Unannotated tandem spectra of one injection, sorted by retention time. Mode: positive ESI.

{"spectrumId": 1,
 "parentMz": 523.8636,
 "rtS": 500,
 "productMz": [133.087, 144.077],
 "int": [83, 100]}

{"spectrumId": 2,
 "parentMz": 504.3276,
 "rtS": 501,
 "productMz": [133.087, 504.328],
 "int": [6, 100]}

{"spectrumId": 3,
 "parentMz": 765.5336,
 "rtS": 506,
 "productMz": [765.438, 765.534],
 "int": [2, 100]}

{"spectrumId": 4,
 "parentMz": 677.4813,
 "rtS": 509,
 "productMz": [184.066, 677.481],
 "int": [2, 100]}

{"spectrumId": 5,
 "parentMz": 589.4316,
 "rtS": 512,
 "productMz": [135.001, 587.547, 589.428],
 "int": [4, 24, 100]}

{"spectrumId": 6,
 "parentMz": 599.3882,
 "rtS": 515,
 "productMz": [135.002, 177.111, 365.108, 599.387],
 "int": [6, 6, 4, 100]}

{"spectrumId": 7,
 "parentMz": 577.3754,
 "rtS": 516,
 "productMz": [135.002, 577.375],
 "int": [4, 100]}

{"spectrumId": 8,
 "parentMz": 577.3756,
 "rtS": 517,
 "productMz": [577.376, 577.875],
 "int": [100, 59]}

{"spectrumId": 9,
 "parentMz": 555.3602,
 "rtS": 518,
 "productMz": [144.078, 177.114, 553.246, 555.362],
 "int": [4, 4, 5, 100]}

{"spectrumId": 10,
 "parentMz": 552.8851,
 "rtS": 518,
 "productMz": [377.215],
 "int": [100]}

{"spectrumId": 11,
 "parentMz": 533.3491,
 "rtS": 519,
 "productMz": [133.086, 144.074, 166.091, 533.347],
 "int": [4, 4, 4, 100]}

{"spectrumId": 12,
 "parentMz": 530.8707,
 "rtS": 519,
 "productMz": [133.085],
 "int": [100]}

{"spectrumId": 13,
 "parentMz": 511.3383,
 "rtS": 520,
 "productMz": [133.087, 144.077, 511.335],
 "int": [5, 4, 100]}

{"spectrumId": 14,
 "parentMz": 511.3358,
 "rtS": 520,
 "productMz": [511.336],
 "int": [100]}

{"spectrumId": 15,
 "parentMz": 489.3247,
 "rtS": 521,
 "productMz": [135.000, 489.325],
 "int": [5, 100]}

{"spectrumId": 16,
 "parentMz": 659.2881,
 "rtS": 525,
 "productMz": [659.289],
 "int": [100]}

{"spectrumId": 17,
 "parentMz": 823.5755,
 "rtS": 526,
 "productMz": [823.576],
 "int": [100]}

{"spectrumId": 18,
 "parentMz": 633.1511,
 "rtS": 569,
 "productMz": [223.063, 224.064, 225.047, 226.044, 283.050, 286.014, 299.058, 300.061, 301.063, 355.072, 356.071, 357.067, 358.070, 361.022, 373.101, 633.150],
 "int": [3, 4, 2, 1, 1, 1, 2, 2, 2, 4, 2, 7, 1, 3, 2, 100]}

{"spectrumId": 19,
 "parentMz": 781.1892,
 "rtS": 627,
 "productMz": [184.074, 284.816, 781.186],
 "int": [7, 4, 100]}

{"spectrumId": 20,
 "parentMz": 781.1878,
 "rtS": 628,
 "productMz": [184.071, 295.903, 356.068, 357.076, 359.027, 781.188],
 "int": [4, 2, 2, 2, 3, 100]}

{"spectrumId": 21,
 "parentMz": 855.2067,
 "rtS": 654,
 "productMz": [295.892, 301.059, 355.072, 365.103, 855.206],
 "int": [3, 2, 5, 3, 100]}

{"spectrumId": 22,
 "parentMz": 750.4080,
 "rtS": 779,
 "productMz": [135.005, 195.973, 295.895, 317.878, 368.955, 709.382, 710.386, 711.378, 712.386, 713.380],
 "int": [7, 7, 11, 9, 5, 100, 58, 57, 27, 7]}

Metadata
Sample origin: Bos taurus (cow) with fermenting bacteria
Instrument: maXis
Method: C18 reverse phase, positive ESI, maXis Impact
Extract: ethanol-water (19:1)
Material: yogurt
Brand: Kroger
Study: Sytem wide MS class 2018 Food group 4 milk yogurt
Keywords: yogurt, milk, food, GFOP
MassIVE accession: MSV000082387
